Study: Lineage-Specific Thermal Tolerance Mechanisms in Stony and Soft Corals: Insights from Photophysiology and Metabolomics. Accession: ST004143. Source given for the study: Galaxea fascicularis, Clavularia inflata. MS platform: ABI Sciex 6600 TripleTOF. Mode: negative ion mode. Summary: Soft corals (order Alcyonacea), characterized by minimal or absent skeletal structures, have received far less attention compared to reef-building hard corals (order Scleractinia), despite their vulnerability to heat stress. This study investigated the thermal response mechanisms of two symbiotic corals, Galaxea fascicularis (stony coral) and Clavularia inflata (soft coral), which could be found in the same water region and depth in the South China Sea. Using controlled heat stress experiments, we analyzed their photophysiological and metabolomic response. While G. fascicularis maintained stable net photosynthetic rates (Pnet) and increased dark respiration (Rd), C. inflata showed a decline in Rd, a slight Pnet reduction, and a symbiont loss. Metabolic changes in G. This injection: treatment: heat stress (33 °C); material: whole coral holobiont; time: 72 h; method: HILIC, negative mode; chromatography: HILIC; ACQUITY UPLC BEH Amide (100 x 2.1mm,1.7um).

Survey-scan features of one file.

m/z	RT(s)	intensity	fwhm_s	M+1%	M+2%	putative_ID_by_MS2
589.409	24	1.1e5	3	29	-
202.016	24	1.1e5	3	-	-
573.414	24	7.5e4	3	-	-
394.121	24	7.4e4	3	-	-
376.188	24	6.8e4	3	-	-
663.481	24	6.5e4	2	28	-
546.169	24	5.9e4	4	-	-
156.065	24	5.5e4	4	-	-
339.117	24	5.0e4	3	-	-
421.223	25	1.4e6	3	24	8
607.427	25	2.0e5	4	33	-
170.045	25	1.2e5	4	8	-	C7H8NO4-
434.116	25	7.6e4	4	-	-
182.044	25	7.0e4	4	-	-	C8H8NO4-
293.177	25	6.7e5	4	18	7
140.035	25	2.6e5	6	8	-	C6H6NO3-
351.117	25	1.5e5	4	20	5
621.450	25	7.1e4	4	41	-
679.476	25	4.8e4	3	34	-
265.146	26	2.3e6	4	11	5
593.421	26	2.2e5	4	41	-
579.404	26	2.1e5	4	40	11
309.171	26	1.7e5	6	17	-
417.138	26	5.2e4	4	25	-
651.445	26	5.1e4	4	-	-
565.389	27	1.5e5	4	36	15
223.099	27	1.5e5	4	12	6	C9H19O4S-
189.066	27	1.1e5	13	-	-
269.131	27	8.0e4	5	30	-
539.267	27	7.0e4	3	26	-
283.118	27	6.6e4	3	18	-
209.083	27	6.3e4	5	-	-	C8H17O4S-
339.198	28	3.4e5	4	23	8
233.056	28	7.1e4	12	-	-	C11H9N2O4-
353.199	28	4.9e4	5	-	-
487.182	28	1.5e6	4	27	5
166.050	28	1.0e6	6	10	1	C8H8NO3-
325.180	28	8.4e5	4	19	7
311.167	28	6.8e5	4	20	7
331.059	28	4.3e5	6	17	8
